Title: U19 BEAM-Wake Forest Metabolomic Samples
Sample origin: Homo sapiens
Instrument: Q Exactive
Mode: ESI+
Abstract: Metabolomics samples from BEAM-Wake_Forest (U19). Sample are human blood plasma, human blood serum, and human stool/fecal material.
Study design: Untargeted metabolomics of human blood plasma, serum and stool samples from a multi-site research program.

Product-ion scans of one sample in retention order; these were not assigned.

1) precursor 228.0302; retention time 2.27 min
strong (>30%): 131.0471
medium (5-30%): 191.1069 169.0861 163.9403 154.9101 128.9510 127.0329 109.0650 105.9350 101.0480 91.8893 88.9220 55.9349

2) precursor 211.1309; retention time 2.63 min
strong (>30%): 211.1308
medium (5-30%): 193.1233 153.0910 152.0709 151.1119 147.1173 133.1014 126.1278 119.0606 109.1014 107.0856 97.0648 94.0651 93.0699 91.8896 88.0756 86.0965 70.0655
weak (<5%): 195.0921 194.1163 193.0861 193.0642 141.1392 124.0544 123.1168 123.0805 111.0806 80.9480

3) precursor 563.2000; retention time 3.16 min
strong (>30%): 563.2001
medium (5-30%): 527.2255 345.1885
weak (<5%): 514.7566 491.2469 291.0282 275.8165 261.0126 259.1166 251.0127 209.8588 113.0212 59.9569 53.0165

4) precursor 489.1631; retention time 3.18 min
strong (>30%): 489.1634
medium (5-30%): 453.1867 226.9518 217.0815 216.9230 158.9642 133.0864 90.9766 89.0598 59.0497
weak (<5%): 448.7643 417.2094 396.9905 313.2167 283.8744 278.7532

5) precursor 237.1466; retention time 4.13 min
strong (>30%): 237.1466
medium (5-30%): 172.9777 126.1281 123.0807 121.1016 109.1014 95.0855 93.0699 90.9768 86.0966
weak (<5%): 195.1383 179.1071 171.8036 156.9113 135.0805 76.0179

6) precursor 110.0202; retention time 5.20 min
strong (>30%): 87.0042
medium (5-30%): 97.0097 96.0094 88.0043 77.9990
weak (<5%): 90.9478 86.0065 77.0014 72.9374 68.9938

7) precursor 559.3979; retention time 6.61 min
strong (>30%): 559.3973
medium (5-30%): 389.6784 362.2366 361.2335 339.2510 337.2353 157.8869 146.0426 95.0856 89.0597
weak (<5%): 378.7707 374.8949 306.2619 275.9683 267.0767 109.0280 67.0796 66.9237 59.0496

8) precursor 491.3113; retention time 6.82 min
strong (>30%): 491.3114 269.1488 268.1411 211.0710
medium (5-30%): 270.1527 267.1333 225.0863 118.0003 116.9925 103.9847 90.9767 89.9689 77.9690
weak (<5%): 447.3203 428.7903 384.0073 343.8711 311.2683 239.1025 226.9520 222.9411 212.0744 161.0822 155.1928 149.9901 91.8897 81.0701 59.0495

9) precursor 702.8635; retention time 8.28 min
strong (>30%): 226.9516 158.9641 90.9767
medium (5-30%): 362.9264
weak (<5%): 430.9142 294.9391 227.9553 89.0598

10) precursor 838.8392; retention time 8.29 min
strong (>30%): 226.9516 158.9642 90.9767
medium (5-30%): 430.9144 362.9263 227.9551
weak (<5%): 614.1132 294.9386 191.1229 159.9676
